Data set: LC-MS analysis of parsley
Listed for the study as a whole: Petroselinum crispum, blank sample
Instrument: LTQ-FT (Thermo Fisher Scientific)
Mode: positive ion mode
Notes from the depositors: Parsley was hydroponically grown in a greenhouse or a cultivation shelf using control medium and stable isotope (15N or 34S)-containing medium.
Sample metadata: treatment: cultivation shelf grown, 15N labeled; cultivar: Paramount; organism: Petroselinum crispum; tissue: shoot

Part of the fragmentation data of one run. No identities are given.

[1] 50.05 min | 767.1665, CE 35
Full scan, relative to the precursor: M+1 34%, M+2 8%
258.1296 [76] 286.0725 [50] 301.1034 [1000] 343.2281 [30] 463.1247 [59] 505.0858 [52] 519.1976 [44] 549.1862 [610] 681.2342 [238] 723.1031 [36] 749.2825 [36]

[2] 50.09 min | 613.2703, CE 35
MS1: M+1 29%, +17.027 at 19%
572.1138 [1000] 589.0446 [81] 589.7394 [539] 595.3884 [100]

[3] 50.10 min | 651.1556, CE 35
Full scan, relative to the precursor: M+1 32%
271.0762 [1000] 433.1930 [51] 475.1467 [49] 519.1967 [586] 565.1106 [45]

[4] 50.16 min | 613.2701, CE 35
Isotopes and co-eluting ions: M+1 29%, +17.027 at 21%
395.2574 [32] 437.1750 [57] 449.1941 [43] 467.4424 [37] 527.0009 [37] 569.5060 [32] 572.0298 [1000] 584.9176 [39] 588.6790 [64] 589.6387 [460] 594.3500 [135] 595.3411 [134] 596.4217 [64] 597.4547 [39]

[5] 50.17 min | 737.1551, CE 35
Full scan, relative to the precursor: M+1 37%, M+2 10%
271.0989 [653] 519.1007 [161] 561.2126 [48] 605.1972 [1000] 651.1924 [50]

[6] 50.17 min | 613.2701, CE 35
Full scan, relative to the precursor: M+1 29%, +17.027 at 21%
285.3247 [47] 366.3026 [102] 449.4688 [97] 514.8775 [43] 521.4836 [37] 527.1537 [49] 555.4249 [48] 568.0125 [156] 570.6292 [40] 573.0565 [1000] 578.4653 [44] 582.4453 [121] 585.2876 [51] 585.9490 [43] 589.3185 [85] 590.6879 [310] 595.3389 [231] 596.4147 [93]

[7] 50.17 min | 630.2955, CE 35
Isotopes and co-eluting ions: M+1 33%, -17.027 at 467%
288.9524 [72] 307.0687 [82] 363.1714 [38] 419.0700 [377] 429.1230 [44] 447.0989 [167] 464.9596 [434] 482.8802 [1000] 594.1470 [39] 595.0879 [215] 611.3758 [36] 612.6490 [148]

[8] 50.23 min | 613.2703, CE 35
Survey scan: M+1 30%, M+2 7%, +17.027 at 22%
271.1614 [58] 274.2925 [55] 289.0903 [59] 436.1910 [67] 437.2407 [55] 449.2953 [254] 459.3008 [99] 479.4020 [57] 491.4833 [82] 525.3690 [52] 526.4078 [116] 527.4277 [67] 569.1103 [162] 572.0214 [1000] 577.4488 [85] 589.6700 [769] 594.4498 [199] 595.3295 [384]

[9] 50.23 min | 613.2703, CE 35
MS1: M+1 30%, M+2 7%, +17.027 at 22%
365.3460 [116] 437.1503 [141] 449.2901 [187] 459.3727 [120] 488.9738 [144] 528.2452 [207] 552.2843 [127] 567.6412 [308] 569.6157 [150] 573.1042 [1000] 578.3242 [230] 581.4360 [120] 585.3544 [274] 586.4510 [192] 590.5046 [619] 595.3890 [710] 596.2979 [378] 597.4203 [152]

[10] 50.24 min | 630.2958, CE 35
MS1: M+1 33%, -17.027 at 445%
288.8878 [84] 306.9809 [110] 363.1472 [51] 418.9891 [390] 429.0361 [70] 447.2499 [167] 465.0996 [455] 482.3300 [84] 482.9896 [1000] 585.4462 [76] 594.8891 [237] 611.3508 [60] 612.3974 [94] 613.0219 [55]

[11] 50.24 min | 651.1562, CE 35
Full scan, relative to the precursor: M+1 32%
271.1000 [1000] 272.1697 [107] 433.1595 [46] 475.2191 [58] 519.1455 [607] 520.1584 [136] 565.1396 [69]

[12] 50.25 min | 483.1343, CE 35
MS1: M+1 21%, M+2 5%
144.9299 [31] 162.9629 [85] 289.0190 [81] 302.8130 [53] 307.1009 [81] 321.1866 [35] 339.0192 [46] 363.1783 [84] 429.0904 [65] 446.5160 [53] 447.1319 [394] 464.9959 [1000]

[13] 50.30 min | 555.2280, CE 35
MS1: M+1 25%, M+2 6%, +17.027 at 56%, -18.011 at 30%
181.1001 [68] 259.9961 [66] 316.9897 [64] 325.2303 [70] 375.2771 [118] 417.1071 [190] 435.2151 [675] 451.3495 [89] 494.2637 [67] 495.3210 [151] 509.1915 [123] 511.4232 [490] 519.4631 [59] 523.3035 [366] 527.1236 [109] 536.5986 [353] 537.4819 [1000] 545.9830 [142]

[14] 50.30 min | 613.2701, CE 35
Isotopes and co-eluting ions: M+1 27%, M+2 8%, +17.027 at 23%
271.2245 [115] 387.1069 [115] 437.3527 [219] 449.3649 [102] 527.3786 [198] 528.2556 [162] 555.3330 [114] 569.4439 [328] 570.2769 [197] 573.1149 [1000] 577.4080 [257] 582.2251 [126] 583.4880 [139] 585.4655 [121] 590.6389 [239] 595.3558 [839] 596.3055 [488] 598.1843 [142]

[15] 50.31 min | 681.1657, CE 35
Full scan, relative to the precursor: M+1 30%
258.1412 [31] 286.1140 [100] 301.1317 [1000] 463.1252 [57] 505.2214 [38] 549.1744 [485] 595.1699 [65]

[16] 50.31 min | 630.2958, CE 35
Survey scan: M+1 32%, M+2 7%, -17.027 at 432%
288.8749 [67] 303.1048 [47] 306.9669 [136] 363.1495 [62] 418.5044 [61] 419.2009 [290] 429.1812 [69] 447.1473 [188] 464.9551 [434] 482.9031 [1000] 585.4862 [103] 594.9467 [204] 611.3337 [76] 612.5946 [194]

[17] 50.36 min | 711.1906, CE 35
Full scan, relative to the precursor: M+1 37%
261.1570 [74] 271.0901 [1000] 313.2100 [33] 433.1232 [512] 549.1710 [112] 693.3057 [50]

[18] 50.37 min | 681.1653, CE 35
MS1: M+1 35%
286.1580 [92] 301.1144 [1000] 463.2054 [43] 549.1722 [494] 595.1802 [58] 663.1121 [34]

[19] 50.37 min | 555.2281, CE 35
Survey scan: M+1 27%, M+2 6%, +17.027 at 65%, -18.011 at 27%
289.1395 [148] 386.3321 [131] 393.1343 [215] 403.3316 [209] 417.2826 [137] 435.2556 [426] 467.3099 [158] 469.2683 [146] 474.0604 [156] 509.4940 [239] 511.4557 [1000] 519.1392 [250] 525.1777 [158] 526.7231 [163] 536.9117 [637] 537.5338 [547] 538.5590 [135] 546.5806 [149]

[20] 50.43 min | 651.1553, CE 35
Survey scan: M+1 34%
271.0869 [1000] 433.0909 [65] 475.2587 [40] 519.2452 [641] 565.1486 [55]

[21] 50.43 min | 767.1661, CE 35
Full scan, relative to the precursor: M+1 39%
229.0258 [30] 257.0797 [38] 258.1101 [94] 286.1645 [36] 301.1122 [1000] 519.2279 [41] 549.2026 [453] 635.1499 [316] 681.2179 [94] 749.0618 [34]

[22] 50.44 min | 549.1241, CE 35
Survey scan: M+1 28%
301.1212 [1000] 463.1096 [255] 505.1750 [56] 531.0937 [39]

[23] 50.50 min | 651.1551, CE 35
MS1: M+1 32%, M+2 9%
271.0888 [1000] 433.1743 [53] 475.2867 [41] 519.1945 [641] 565.2609 [66]

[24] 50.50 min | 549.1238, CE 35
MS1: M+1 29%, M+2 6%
301.1370 [1000] 463.1138 [254] 505.1196 [50]

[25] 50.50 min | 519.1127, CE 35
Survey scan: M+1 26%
271.0984 [1000] 272.0432 [340] 433.1149 [33]

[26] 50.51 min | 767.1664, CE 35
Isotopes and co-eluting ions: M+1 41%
229.1438 [32] 258.1249 [87] 286.0934 [32] 301.1322 [1000] 463.1876 [34] 519.2376 [42] 549.1335 [365] 591.2787 [30] 635.1608 [551] 681.1976 [90] 749.2674 [32]

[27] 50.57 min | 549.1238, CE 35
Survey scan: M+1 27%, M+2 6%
301.0963 [1000] 463.1077 [257] 505.1445 [53]

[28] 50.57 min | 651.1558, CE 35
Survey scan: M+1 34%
271.0909 [1000] 433.1601 [65] 475.2194 [38] 519.1794 [638] 565.1738 [50]

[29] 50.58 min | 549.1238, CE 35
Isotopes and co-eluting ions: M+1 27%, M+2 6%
301.1121 [1000] 302.1086 [390] 463.1119 [240] 464.1449 [145] 505.1461 [61]

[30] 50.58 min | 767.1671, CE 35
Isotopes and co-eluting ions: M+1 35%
258.1081 [107] 286.1060 [39] 301.1235 [1000] 433.1980 [35] 463.0718 [36] 549.1987 [325] 591.0782 [47] 635.2264 [726] 681.2835 [83] 749.2853 [36]

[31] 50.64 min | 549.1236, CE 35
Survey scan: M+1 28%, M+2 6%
301.1145 [1000] 302.1304 [246] 463.1749 [264] 464.1046 [91] 505.1418 [57]

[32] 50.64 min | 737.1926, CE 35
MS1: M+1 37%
271.0944 [819] 433.1790 [67] 475.1743 [33] 489.2897 [36] 519.1616 [1000] 651.1442 [39]

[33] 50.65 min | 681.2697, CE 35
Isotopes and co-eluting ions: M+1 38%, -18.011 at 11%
286.0763 [92] 301.0956 [1000] 463.2231 [53] 549.2442 [491] 595.2194 [42] 662.3218 [31] 663.3544 [80]

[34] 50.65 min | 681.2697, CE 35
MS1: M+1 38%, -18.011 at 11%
286.0842 [86] 287.0826 [64] 301.1459 [1000] 302.1402 [836] 434.3244 [31] 463.1748 [43] 464.3247 [63] 506.1244 [35] 532.2030 [36] 549.1544 [226] 550.1472 [675] 595.4611 [43] 596.2830 [71] 649.5794 [31] 663.3510 [64] 664.2137 [66]

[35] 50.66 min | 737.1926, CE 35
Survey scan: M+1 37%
271.0745 [984] 272.1664 [304] 433.0759 [66] 434.1291 [43] 489.1886 [56] 519.1644 [1000] 520.1646 [543] 651.2227 [46] 652.2950 [38]

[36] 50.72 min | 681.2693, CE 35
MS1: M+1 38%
286.1085 [91] 301.1169 [1000] 463.2396 [43] 549.2244 [399] 595.1364 [83] 662.2239 [139] 663.2335 [290]

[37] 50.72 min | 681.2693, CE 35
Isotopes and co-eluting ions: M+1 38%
258.2039 [46] 286.1627 [126] 287.1210 [63] 301.1190 [1000] 302.1535 [687] 463.1345 [44] 464.1949 [60] 505.0403 [37] 506.3426 [57] 549.2129 [406] 550.2355 [449] 596.2514 [48] 632.3613 [60] 649.3962 [48] 650.2739 [62] 663.3076 [221] 664.2542 [121]

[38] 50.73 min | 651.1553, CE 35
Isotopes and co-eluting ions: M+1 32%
271.0885 [1000] 272.0480 [128] 433.1511 [46] 519.1745 [636] 520.2138 [124] 565.1011 [60]

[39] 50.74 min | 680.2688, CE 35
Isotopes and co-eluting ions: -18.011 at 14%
322.3193 [242] 327.2105 [265] 433.1534 [207] 495.3937 [632] 501.4680 [270] 515.1691 [215] 517.6094 [675] 525.1481 [351] 526.3853 [338] 555.2249 [203] 608.3991 [181] 635.7783 [458] 644.4902 [425] 647.3943 [388] 651.3798 [421] 652.2251 [652] 661.3696 [1000] 670.8996 [416]

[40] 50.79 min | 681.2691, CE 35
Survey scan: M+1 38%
286.1830 [70] 301.0754 [1000] 433.2789 [32] 462.9494 [43] 505.1456 [34] 549.2736 [507] 595.1472 [60] 631.3972 [38] 644.1944 [32] 648.2307 [37] 649.2841 [39] 662.2183 [182] 663.2135 [387]

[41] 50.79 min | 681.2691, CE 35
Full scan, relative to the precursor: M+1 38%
258.2127 [31] 286.0869 [99] 287.1062 [54] 301.1511 [1000] 302.1177 [517] 463.3797 [33] 464.3004 [44] 549.2122 [438] 550.2180 [370] 595.0914 [69] 596.2208 [72] 649.4745 [68] 650.3317 [65] 663.2270 [400] 664.3273 [151]

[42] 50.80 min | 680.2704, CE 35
239.2233 [104] 359.0641 [156] 408.2734 [114] 432.3901 [168] 452.3339 [153] 497.2856 [127] 507.2665 [147] 515.0818 [181] 517.3998 [191] 525.3781 [151] 556.8894 [142] 629.3839 [225] 647.3514 [529] 648.3124 [471] 651.7316 [248] 652.5250 [422] 661.5172 [1000] 662.5396 [143]

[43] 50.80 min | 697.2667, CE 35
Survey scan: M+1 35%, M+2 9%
271.1264 [105] 345.8123 [233] 520.7051 [119] 539.1660 [236] 572.5914 [180] 619.5725 [168] 625.1877 [146] 639.3012 [98] 647.2610 [152] 652.1518 [150] 661.3937 [142] 664.4777 [462] 665.3346 [371] 666.0977 [95] 669.6296 [94] 678.3651 [428] 679.3909 [1000] 688.6192 [128]

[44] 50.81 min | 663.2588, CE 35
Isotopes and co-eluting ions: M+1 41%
305.1776 [39] 509.2144 [56] 630.4168 [143] 631.3111 [1000]

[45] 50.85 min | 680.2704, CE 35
285.0048 [166] 327.2010 [283] 451.3351 [107] 499.4797 [102] 515.2592 [189] 517.6249 [182] 547.5167 [101] 603.4163 [123] 608.3787 [290] 617.7592 [136] 620.4258 [163] 629.6779 [160] 647.1209 [351] 648.4299 [124] 651.7256 [350] 652.4656 [212] 661.4890 [1000] 662.4405 [400]

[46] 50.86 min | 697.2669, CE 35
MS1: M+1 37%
257.1910 [125] 301.1669 [203] 305.2906 [179] 317.2900 [156] 375.2306 [185] 376.2779 [104] 404.0452 [189] 467.3933 [136] 576.9897 [119] 601.2673 [100] 636.3529 [100] 637.3172 [104] 645.2397 [114] 653.5267 [124] 661.4656 [101] 665.4147 [582] 669.4009 [219] 679.3715 [1000]

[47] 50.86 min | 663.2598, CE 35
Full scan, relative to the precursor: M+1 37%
305.0226 [30] 509.3430 [42] 631.2534 [1000]

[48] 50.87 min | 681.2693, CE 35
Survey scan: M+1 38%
286.0090 [81] 301.1099 [1000] 302.1747 [938] 303.1171 [383] 467.2498 [90] 507.2739 [103] 524.7089 [87] 525.3754 [183] 549.1651 [206] 550.1474 [520] 551.2184 [470] 596.1068 [93] 633.2125 [155] 647.1155 [94] 650.4061 [193] 651.3358 [741] 664.2525 [572] 665.4118 [390]

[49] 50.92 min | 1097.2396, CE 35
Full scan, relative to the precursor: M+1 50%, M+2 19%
384.3151 [80] 391.2426 [205] 600.5623 [84] 620.6583 [83] 742.0586 [282] 827.7358 [191] 848.6544 [101] 861.1796 [83] 889.6133 [108] 934.8153 [153] 940.5759 [177] 1010.3477 [130] 1011.3059 [111] 1053.6626 [1000] 1065.7115 [126] 1073.0137 [230] 1078.2932 [185] 1079.5531 [119]

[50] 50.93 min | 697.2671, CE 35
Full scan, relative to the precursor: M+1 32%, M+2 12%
317.2144 [393] 339.1777 [198] 346.1554 [135] 417.2729 [390] 467.2629 [199] 478.1926 [147] 503.2950 [128] 516.5488 [130] 533.3740 [131] 547.3328 [139] 615.5457 [202] 647.2744 [428] 655.3562 [214] 660.4479 [298] 661.3146 [174] 664.9016 [535] 678.8027 [320] 679.4711 [1000]

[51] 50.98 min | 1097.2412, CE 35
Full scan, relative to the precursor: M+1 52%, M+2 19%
458.8333 [164] 489.3328 [325] 565.4318 [202] 600.4321 [609] 759.6091 [609] 788.4719 [213] 934.4664 [575] 954.2925 [286] 1010.7537 [287] 1023.1235 [260] 1028.9630 [206] 1034.5452 [588] 1052.4709 [580] 1053.4772 [1000] 1056.6934 [199] 1074.6591 [404] 1078.5520 [888] 1079.4408 [287]

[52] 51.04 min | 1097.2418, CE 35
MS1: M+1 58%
597.1240 [53] 601.4913 [74] 645.2015 [92] 768.4842 [76] 783.6473 [53] 790.1630 [71] 830.3849 [234] 848.1893 [51] 916.5013 [99] 966.3512 [128] 993.6074 [80] 1011.1091 [130] 1052.4866 [128] 1053.5132 [1000] 1060.3960 [50] 1068.9918 [50] 1071.1943 [196] 1078.6600 [297]

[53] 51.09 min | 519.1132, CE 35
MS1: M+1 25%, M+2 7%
271.1003 [1000] 433.0745 [40]

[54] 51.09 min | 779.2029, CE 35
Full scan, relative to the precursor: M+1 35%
271.0853 [906] 433.1084 [114] 475.2096 [48] 519.1459 [1000] 531.2809 [64] 693.1602 [43] 761.3081 [39]

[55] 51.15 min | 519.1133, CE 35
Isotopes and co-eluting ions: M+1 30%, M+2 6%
271.0899 [1000] 433.1868 [39]

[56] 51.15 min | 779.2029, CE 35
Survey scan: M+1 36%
271.0978 [972] 433.1987 [106] 475.1386 [42] 519.1491 [1000] 531.2897 [45] 693.2658 [38] 761.4133 [31]

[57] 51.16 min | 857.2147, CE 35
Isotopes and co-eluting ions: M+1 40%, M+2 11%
271.1569 [675] 321.0924 [43] 433.1446 [86] 475.2141 [36] 519.2707 [1000] 587.1295 [39] 609.1379 [42] 651.2354 [69] 771.1274 [43]

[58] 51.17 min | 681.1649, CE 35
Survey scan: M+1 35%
271.0854 [35] 272.0902 [36] 286.1137 [96] 301.2060 [1000] 433.2874 [32] 463.1777 [43] 505.2192 [42] 549.2564 [494] 595.2184 [68] 662.3442 [76]

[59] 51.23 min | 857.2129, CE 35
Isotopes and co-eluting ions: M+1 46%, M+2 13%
271.0444 [669] 321.2144 [54] 433.1680 [80] 519.1457 [1000] 609.1897 [44] 651.2181 [56] 703.2476 [41]

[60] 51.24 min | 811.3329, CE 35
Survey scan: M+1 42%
616.8245 [126] 617.5043 [221] 648.4514 [33] 649.3880 [137] 655.3328 [37] 687.3041 [55] 778.5666 [223] 779.3835 [1000]

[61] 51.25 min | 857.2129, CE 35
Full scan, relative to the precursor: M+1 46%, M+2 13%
271.0717 [627] 272.0927 [57] 321.1256 [52] 433.1808 [75] 519.1708 [1000] 520.2380 [124] 609.1984 [43] 651.1605 [64] 703.0810 [33] 771.0739 [42]

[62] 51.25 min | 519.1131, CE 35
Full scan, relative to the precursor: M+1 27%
271.0731 [1000] 433.0939 [60]

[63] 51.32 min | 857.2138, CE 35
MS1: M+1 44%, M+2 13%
271.1124 [642] 321.1732 [43] 433.1559 [90] 475.1734 [34] 519.2302 [1000] 609.2311 [43] 651.3050 [69] 771.1021 [44]

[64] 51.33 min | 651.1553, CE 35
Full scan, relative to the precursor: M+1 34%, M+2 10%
271.0982 [1000] 272.1027 [129] 433.0864 [38] 519.1243 [621] 520.2575 [129] 565.1161 [55]

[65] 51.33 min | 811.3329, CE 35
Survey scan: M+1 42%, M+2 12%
616.4620 [53] 617.3199 [254] 648.7256 [57] 649.4626 [114] 655.4129 [47] 687.2532 [51] 778.3450 [136] 779.3891 [1000]

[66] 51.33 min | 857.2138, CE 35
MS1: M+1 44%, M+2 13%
271.1326 [584] 272.1382 [39] 321.2003 [37] 433.2226 [63] 519.2012 [1000] 520.1305 [88] 609.2681 [40] 651.2484 [74] 703.1278 [37]

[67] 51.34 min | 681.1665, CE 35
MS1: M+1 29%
286.0668 [89] 301.1240 [1000] 463.0893 [40] 505.1177 [37] 549.1765 [452] 595.2451 [55] 648.2661 [48] 662.2679 [140] 663.3543 [41]

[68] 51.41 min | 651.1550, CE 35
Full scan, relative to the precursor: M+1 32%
271.0740 [1000] 433.0845 [43] 519.1460 [579] 565.1650 [59]

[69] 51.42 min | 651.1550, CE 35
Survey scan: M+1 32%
271.0742 [1000] 272.1593 [144] 433.0682 [44] 475.2213 [32] 519.1862 [641] 520.2889 [135] 565.0986 [67]

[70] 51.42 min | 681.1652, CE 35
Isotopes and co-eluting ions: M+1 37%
258.0342 [34] 286.0836 [92] 301.1403 [1000] 463.1278 [47] 505.1340 [44] 549.1743 [489] 595.1891 [64] 662.3134 [107] 663.4118 [42]

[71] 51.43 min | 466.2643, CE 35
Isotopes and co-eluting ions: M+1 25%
137.1000 [91] 145.0254 [50] 174.9493 [47] 222.9923 [41] 241.0073 [114] 258.7619 [518] 269.2460 [105] 277.0342 [64] 294.1565 [63] 295.0086 [1000] 312.6592 [40] 317.1740 [58] 329.9569 [110] 421.2716 [239] 422.3266 [214] 447.2751 [100] 448.3385 [90] 449.3735 [43]

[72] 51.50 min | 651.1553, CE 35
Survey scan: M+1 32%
271.0600 [1000] 272.0371 [134] 433.1034 [49] 519.1583 [631] 520.1349 [141] 565.0864 [42]

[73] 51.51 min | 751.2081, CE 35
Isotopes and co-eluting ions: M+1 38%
271.0865 [603] 433.1832 [71] 475.1448 [30] 503.3885 [44] 519.1942 [1000] 665.2084 [31]

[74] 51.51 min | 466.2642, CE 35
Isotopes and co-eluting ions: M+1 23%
137.0010 [71] 175.0386 [33] 217.0529 [35] 223.0673 [42] 241.0428 [127] 257.9499 [80] 258.8798 [669] 269.0237 [51] 276.9804 [119] 287.0702 [52] 295.1211 [1000] 317.0638 [102] 329.9718 [109] 421.2601 [275] 422.3757 [86] 447.2024 [128] 448.2308 [107] 457.0736 [71]
